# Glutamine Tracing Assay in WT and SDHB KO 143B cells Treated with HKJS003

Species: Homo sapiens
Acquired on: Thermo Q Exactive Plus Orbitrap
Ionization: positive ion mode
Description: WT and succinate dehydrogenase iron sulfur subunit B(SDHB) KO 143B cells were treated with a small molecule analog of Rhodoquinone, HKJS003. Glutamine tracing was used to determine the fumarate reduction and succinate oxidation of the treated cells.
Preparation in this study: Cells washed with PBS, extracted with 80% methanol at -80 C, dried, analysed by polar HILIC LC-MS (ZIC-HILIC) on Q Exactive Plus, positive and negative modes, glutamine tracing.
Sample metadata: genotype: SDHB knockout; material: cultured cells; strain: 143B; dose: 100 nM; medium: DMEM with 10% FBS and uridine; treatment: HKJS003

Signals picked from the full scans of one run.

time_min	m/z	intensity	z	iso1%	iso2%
7.47	272.134	6.3e4	-	-	-
7.47	163.133	5.7e4	-	-	-
7.47	350.103	5.6e4	-	-	-
7.47	215.094	5.2e4	-	-	-
7.47	289.049	5.1e4	-	-	-
7.47	141.007	5.0e4	-	-	-
7.47	97.029	4.3e4	-	-	-
7.47	192.138	3.9e4	-	-	-
7.47	280.162	3.0e4	-	-	-
7.47	188.092	2.8e4	-	-	-
7.47	104.037	2.7e4	-	-	-
7.49	254.069	3.0e5	-	-	-
7.49	384.150	2.1e5	1	18	-
7.49	255.107	8.1e4	-	-	-
7.49	97.040	6.1e4	-	-	-
7.49	93.055	4.5e4	-	-	-
7.49	351.031	4.5e4	-	-	-
7.49	138.066	3.0e4	-	-	-
7.51	204.087	2.7e5	-	-	-
7.51	313.108	1.5e5	-	-	-
7.51	222.097	1.3e5	-	-	-
7.51	366.140	1.2e5	-	-	-
7.51	186.076	9.6e4	-	-	-
7.51	216.087	8.8e4	-	-	-
7.51	194.010	7.6e4	-	-	-
7.51	89.060	4.7e4	-	-	-
7.51	119.086	3.8e4	-	-	-
7.51	328.106	3.6e4	-	-	-
7.51	151.087	3.2e4	-	-	-
7.51	232.170	3.0e4	-	-	-
7.51	181.122	3.0e4	-	-	-
7.54	138.055	1.4e5	-	-	-
7.54	183.087	7.6e4	-	-	-
7.54	196.007	5.6e4	-	-	-
7.54	83.050	4.5e4	-	-	-
7.54	309.088	4.3e4	-	-	-
7.54	231.098	4.3e4	-	-	-
7.54	133.032	4.1e4	-	-	-
7.54	332.076	3.6e4	-	-	-
7.54	74.091	3.5e4	-	-	-
7.56	264.108	1.2e5	-	-	-
7.56	287.060	1.2e5	-	-	-
7.56	304.087	9.1e4	-	-	-
7.56	79.007	7.0e4	-	-	-
7.56	79.229	6.7e4	-	-	-
7.56	129.055	5.3e4	-	-	-
7.56	160.076	4.7e4	-	-	-
7.56	330.130	4.4e4	-	-	-
7.56	111.044	4.1e4	-	-	-
7.56	123.092	2.6e4	-	-	-
7.59	308.091	1.5e5	-	-	-
7.59	322.107	3.6e4	-	-	-
7.59	206.103	3.2e4	-	-	-
7.59	196.133	2.6e4	-	-	-
7.61	233.107	1.0e5	-	-	-
7.61	125.082	6.7e4	-	-	-
7.61	74.100	5.2e4	-	-	-
7.61	198.011	4.5e4	-	-	-
7.61	147.065	4.0e4	-	-	-
7.61	150.128	2.8e4	-	-	-
7.63	232.043	8.8e4	-	-	-
7.63	163.071	7.7e4	-	-	-
7.63	241.130	6.5e4	-	-	-
7.63	327.123	3.8e4	-	-	-
7.66	79.451	9.8e4	-	-	-
7.66	230.046	7.5e4	-	-	-
7.66	135.067	2.7e4	-	-	-
7.68	289.041	1.4e5	-	-	-
7.68	339.048	9.5e4	-	-	-
7.68	656.069	8.5e4	-	-	-
7.68	337.051	5.5e4	-	-	-
7.68	718.024	3.0e4	-	-	-
7.71	393.051	6.2e5	-	-	-
7.71	503.051	5.3e5	-	-	-
7.71	442.060	4.9e5	-	-	-
7.71	287.044	4.6e5	-	-	-
7.71	450.048	3.8e5	-	-	-
7.71	495.063	3.3e5	-	-	-
7.71	552.060	2.8e5	1	55	87
7.71	605.064	2.4e5	1	32	90
7.71	721.055	2.2e5	-	-	-
7.71	660.064	2.1e5	-	-	-
7.71	136.079	2.0e5	-	-	-
7.71	603.066	1.6e5	-	-	-
7.71	662.060	1.5e5	-	-	-
7.71	79.229	1.4e5	-	-	-
7.71	658.066	1.4e5	-	-	-
7.71	118.069	1.4e5	-	-	-
7.71	550.063	1.3e5	-	-	-
7.71	79.007	1.2e5	-	-	-
7.71	314.105	1.0e5	-	-	-
7.71	452.045	9.9e4	-	-	-
7.71	447.051	9.1e4	-	-	-
7.71	445.054	8.8e4	-	-	-
7.71	741.098	7.9e4	-	-	-
7.71	498.057	6.8e4	-	-	-
7.71	611.055	6.7e4	-	-	-
7.71	78.785	6.4e4	-	-	-
7.71	723.052	6.2e4	-	-	-
7.71	171.138	6.0e4	-	-	-
7.71	449.048	5.4e4	-	-	-
7.71	341.045	5.2e4	-	-	-
7.71	418.553	4.9e4	-	-	-
7.71	819.073	4.3e4	-	-	-
7.71	685.204	3.5e4	-	-	-
7.71	200.962	3.1e4	-	-	-
7.73	719.058	6.1e5	-	-	-
7.73	342.044	5.7e5	-	-	-
7.73	391.054	5.2e5	-	-	-
7.73	274.092	4.4e5	-	-	-
7.73	283.050	4.4e5	-	-	-
7.73	707.076	3.5e5	-	-	-
7.73	395.048	3.2e5	-	-	-
7.73	252.108	2.7e5	-	-	-
7.73	389.056	2.6e5	-	-	-
7.73	181.038	2.4e5	-	-	-
7.73	505.048	1.8e5	-	-	-
7.73	302.071	1.7e5	-	-	-
7.73	344.041	1.4e5	-	-	-
7.73	609.057	1.4e5	-	-	-
7.73	556.054	1.2e5	-	-	-
7.73	551.062	1.0e5	-	-	-
7.73	397.045	9.9e4	-	-	-
7.73	739.102	9.6e4	-	-	-
7.73	743.095	7.0e4	-	-	-
7.73	79.673	6.3e4	-	-	-
7.73	500.054	6.3e4	-	-	-
7.73	346.124	5.2e4	-	-	-
7.73	872.076	5.1e4	-	-	-
7.73	527.089	3.8e4	-	-	-
7.73	502.051	3.8e4	-	-	-
7.75	162.076	2.5e5	-	-	-
7.75	178.071	1.5e5	-	-	-
7.75	96.045	1.2e5	-	-	-
7.75	253.105	8.2e4	-	-	-
7.75	364.552	3.8e4	-	-	-
7.78	120.061	3.0e5	-	-	-
7.78	180.087	2.3e5	-	-	-
7.78	144.066	1.7e5	-	-	-
7.78	212.085	9.8e4	-	-	-
7.78	97.029	8.3e4	-	-	-
7.78	142.142	6.0e4	-	-	-
7.80	239.139	3.9e5	1	18	-
7.80	247.140	3.5e5	-	-	-
7.80	307.026	2.9e5	-	-	-
7.80	191.103	2.6e5	-	-	-
7.80	198.097	2.5e5	-	-	-
7.80	305.070	1.9e5	-	-	-
7.80	292.103	1.9e5	-	-	-
7.80	271.133	1.9e5	-	-	-
7.80	271.146	1.7e5	-	-	-
7.80	205.068	1.7e5	-	-	-
7.80	187.108	1.7e5	-	-	-
7.80	424.115	1.5e5	-	-	-
7.80	180.003	1.5e5	-	-	-
7.80	85.029	1.4e5	-	-	-
7.80	120.059	1.1e5	-	-	-
7.80	213.094	1.1e5	-	-	-
7.80	120.023	9.4e4	-	-	-
7.80	234.097	9.0e4	-	-	-
7.80	210.089	8.3e4	-	-	-
7.80	216.981	8.2e4	-	-	-
7.83	104.107	6.4e5	-	-	-
7.83	84.045	6.3e5	-	-	-
7.83	263.074	5.9e5	-	-	-
7.83	148.043	5.3e5	-	-	-
7.83	125.071	4.7e5	-	-	-
7.83	161.092	4.4e5	-	-	-
7.83	177.069	4.3e5	-	-	-
7.83	310.113	3.9e5	-	-	-
7.83	176.092	3.8e5	-	-	-
7.83	332.095	3.6e5	-	-	-
7.83	304.100	3.3e5	-	-	-
7.83	252.144	3.3e5	-	-	-
7.83	311.139	2.5e5	-	-	-
7.83	196.073	2.3e5	-	-	-
7.83	244.079	2.0e5	-	-	-
7.83	143.082	1.9e5	-	-	-
7.83	205.118	1.9e5	-	-	-
7.83	106.087	1.9e5	-	-	-
7.83	194.085	1.9e5	-	-	-
7.83	274.187	1.8e5	-	-	-
7.83	283.075	1.8e5	-	-	-
7.83	402.133	1.7e5	-	-	-
7.83	211.109	1.5e5	-	-	-
7.83	386.146	1.5e5	-	-	-
7.83	288.153	1.4e5	-	-	-
7.83	220.118	1.4e5	-	-	-
7.83	247.129	1.0e5	-	-	-
7.83	222.116	9.7e4	-	-	-
7.83	406.079	9.0e4	-	-	-
7.83	254.984	8.8e4	-	-	-
7.83	177.087	6.5e4	-	-	-
7.85	250.051	5.5e5	-	-	-
7.85	260.172	5.2e5	-	-	-
7.85	390.105	4.7e5	-	-	-
7.85	407.076	4.7e5	-	-	-
7.85	406.132	4.5e5	1	31	-
7.85	380.151	4.5e5	1	31	-
7.85	214.067	4.3e5	-	-	-
7.85	229.118	4.2e5	-	-	-
7.85	308.115	3.4e5	-	-	-
7.85	286.140	3.2e5	-	-	-
7.85	330.097	3.1e5	-	-	-
7.85	142.048	2.9e5	-	-	-
7.85	246.181	2.7e5	-	-	-
7.85	203.223	1.9e5	-	-	-
7.85	354.135	1.9e5	-	-	-
7.85	351.069	1.8e5	-	-	-
7.85	338.182	1.8e5	-	-	-
7.85	349.118	1.6e5	-	-	-
7.85	261.093	1.5e5	-	-	-
7.85	252.989	1.4e5	-	-	-
7.85	317.025	1.4e5	-	-	-
7.85	295.044	1.4e5	-	-	-
7.85	140.986	1.3e5	-	-	-
7.85	383.116	1.3e5	-	-	-
7.85	115.087	1.3e5	-	-	-
7.85	217.067	1.2e5	-	-	-
7.85	282.146	1.2e5	-	-	-
7.85	355.131	1.2e5	-	-	-
7.85	488.178	1.1e5	-	-	-
7.85	193.095	9.1e4	-	-	-
7.85	173.041	8.8e4	-	-	-
7.85	103.052	7.2e4	-	-	-
7.85	284.197	7.2e4	-	-	-
7.85	195.186	7.0e4	-	-	-
7.85	430.230	6.7e4	-	-	-
7.85	311.110	6.6e4	-	-	-
7.87	146.081	6.0e5	-	-	-
7.87	219.134	5.1e5	-	-	-
7.87	121.063	4.1e5	-	-	-
7.87	196.064	3.8e5	-	-	-
7.87	98.061	3.2e5	-	-	-
7.87	401.214	3.0e5	-	-	-
7.87	414.102	2.5e5	-	-	-
7.87	198.043	2.0e5	-	-	-
7.87	688.113	1.5e5	-	-	-
7.87	179.037	1.4e5	-	-	-
7.87	373.208	1.2e5	-	-	-
7.87	372.319	1.1e5	-	-	-
7.87	140.107	9.9e4	-	-	-
7.87	130.050	9.5e4	-	-	-
7.90	214.012	2.2e5	-	-	-
7.90	145.170	1.9e5	-	-	-
7.90	332.146	1.6e5	-	-	-
7.90	174.128	1.5e5	-	-	-
7.90	436.084	1.5e5	-	-	-
7.90	146.980	1.5e5	-	-	-
7.90	156.084	1.4e5	-	-	-
7.90	158.081	1.3e5	-	-	-
7.90	89.108	9.5e4	-	-	-
7.92	666.132	5.6e5	1	30	-
7.92	468.141	4.8e5	-	-	-
7.92	399.138	3.2e5	-	-	-
7.92	157.074	2.8e5	-	-	-
7.92	112.087	2.4e5	-	-	-
7.92	178.059	2.4e5	-	-	-
7.92	180.062	1.6e5	-	-	-
7.94	123.041	5.9e5	-	-	-
7.94	491.180	4.4e5	-	-	-
7.94	309.129	2.1e5	-	-	-
7.94	157.989	1.5e5	-	-	-
7.94	93.045	1.5e5	-	-	-
7.97	159.149	4.8e5	-	-	-
7.97	111.056	1.8e5	-	-	-
7.99	258.144	3.4e5	-	-	-
7.99	186.197	3.0e5	-	-	-
7.99	284.080	2.2e5	-	-	-
7.99	134.118	1.8e5	-	-	-
8.01	361.087	5.5e5	-	-	-
8.01	164.067	3.8e5	-	-	-
8.01	469.198	3.5e5	-	-	-
8.01	263.146	3.5e5	-	-	-
8.01	158.097	2.7e5	-	-	-
8.01	154.059	2.5e5	-	-	-
8.01	143.154	2.1e5	-	-	-
8.01	72.056	1.8e5	-	-	-
8.04	668.263	3.1e5	-	-	-
8.04	98.983	2.4e5	-	-	-
8.04	131.082	2.3e5	-	-	-
8.04	144.138	2.2e5	-	-	-
8.04	71.073	1.8e5	-	-	-
8.06	646.282	5.0e5	-	-	-
8.06	88.113	2.4e5	-	-	-
8.06	530.191	2.3e5	-	-	-
8.06	87.079	1.8e5	-	-	-
8.09	539.200	3.9e5	-	-	-
8.09	783.300	3.8e5	-	-	-
8.09	156.073	2.6e5	-	-	-
8.11	98.985	3.8e5	-	-	-
8.11	92.037	3.0e5	-	-	-
8.11	343.164	3.0e5	-	-	-
8.11	165.051	2.5e5	-	-	-
8.13	212.212	5.1e5	-	-	-
8.13	445.163	3.3e5	-	-	-
8.16	141.139	6.0e5	-	-	-
8.16	257.976	3.0e5	-	-	-
8.16	100.076	2.1e5	-	-	-
8.18	348.070	6.0e5	-	-	-
8.20	157.074	3.1e5	-	-	-
8.20	89.067	2.9e5	-	-	-
8.23	111.056	3.7e5	-	-	-
8.23	154.070	3.4e5	-	-	-
8.23	85.048	2.6e5	-	-	-
8.23	230.096	2.0e5	-	-	-
8.25	136.047	6.3e5	-	-	-
8.25	101.108	6.1e5	-	-	-
8.25	118.053	6.0e5	-	-	-
8.25	128.018	5.7e5	-	-	-
8.25	111.075	4.6e5	-	-	-
8.25	120.081	3.3e5	-	-	-
8.25	128.071	2.6e5	-	-	-
8.27	101.071	5.3e5	-	-	-
8.27	148.074	4.9e5	-	-	-
8.27	329.136	3.6e5	-	-	-
8.30	106.075	6.2e5	-	-	-
8.30	152.087	6.1e5	-	-	-
8.30	162.080	4.6e5	-	-	-
8.30	87.049	4.6e5	-	-	-
8.30	74.098	3.6e5	-	-	-
8.30	100.030	3.0e5	-	-	-
8.30	323.138	2.5e5	-	-	-
8.30	85.076	2.3e5	-	-	-
8.32	363.087	5.6e5	-	-	-
8.32	129.139	4.7e5	-	-	-
8.32	217.083	4.5e5	-	-	-
8.32	73.790	4.5e5	-	-	-
8.32	112.071	4.1e5	-	-	-
8.32	332.562	3.9e5	-	-	-
8.32	203.223	3.6e5	-	-	-
8.32	91.071	3.4e5	-	-	-
8.32	176.093	3.0e5	-	-	-
8.32	542.069	2.9e5	-	-	-
8.32	129.068	2.5e5	-	-	-
8.34	90.063	4.2e5	-	-	-
8.34	529.132	3.3e5	-	-	-
8.37	365.175	4.2e5	-	-	-
8.37	112.087	3.1e5	-	-	-
8.37	127.025	2.7e5	-	-	-
8.37	187.126	2.1e5	-	-	-
8.39	186.197	3.3e5	-	-	-
8.42	158.046	5.9e5	-	-	-
8.42	192.043	4.5e5	-	-	-
8.42	175.066	2.8e5	-	-	-
8.42	178.074	2.6e5	-	-	-
8.42	112.112	2.5e5	-	-	-
8.42	232.065	2.2e5	-	-	-
8.42	190.119	2.1e5	-	-	-
8.44	190.071	6.0e5	-	-	-
8.44	244.166	5.1e5	-	-	-
8.44	272.172	4.2e5	-	-	-
8.44	234.077	3.6e5	-	-	-
8.44	135.055	3.1e5	-	-	-
8.44	198.051	3.0e5	-	-	-
8.44	365.105	2.7e5	-	-	-
8.44	177.077	2.6e5	-	-	-
8.44	172.060	2.1e5	-	-	-
8.44	191.068	1.7e5	-	-	-
8.46	75.058	5.0e5	-	-	-
8.46	246.181	3.5e5	-	-	-
8.46	178.059	2.0e5	-	-	-
8.46	218.067	1.5e5	-	-	-
8.46	269.211	1.2e5	-	-	-
8.46	280.092	1.1e5	-	-	-
8.46	211.200	8.7e4	-	-	-
8.49	99.056	1.4e5	-	-	-
8.49	212.053	1.4e5	-	-	-
8.49	204.134	1.1e5	-	-	-
8.49	133.080	7.8e4	-	-	-
8.51	267.098	2.7e5	-	-	-
8.51	120.045	1.6e5	-	-	-
8.51	301.187	1.1e5	-	-	-
8.51	122.097	1.1e5	-	-	-
8.51	131.082	9.9e4	-	-	-
8.51	89.071	6.4e4	-	-	-
8.51	115.095	4.9e4	-	-	-
8.53	357.072	1.7e5	-	-	-
8.53	129.068	1.7e5	-	-	-
8.53	416.373	1.3e5	-	-	-
8.53	347.043	1.3e5	-	-	-
8.53	276.156	1.2e5	-	-	-
8.56	190.126	1.6e5	-	-	-
8.56	643.172	1.4e5	-	-	-
8.56	125.108	1.3e5	-	-	-
8.56	288.075	1.3e5	-	-	-
8.56	136.022	1.0e5	-	-	-
8.56	156.991	8.6e4	-	-	-
8.56	428.276	7.4e4	-	-	-
8.58	334.087	1.8e5	-	-	-
8.58	225.173	1.3e5	-	-	-
8.58	87.094	1.2e5	-	-	-
8.58	156.150	1.2e5	-	-	-
8.58	146.046	1.1e5	-	-	-
8.58	163.054	9.4e4	-	-	-
8.58	665.152	8.3e4	-	-	-
8.58	348.044	8.1e4	-	-	-
8.60	159.076	5.1e5	-	-	-
8.60	620.192	4.8e5	-	-	-
8.60	626.206	4.6e5	-	-	-
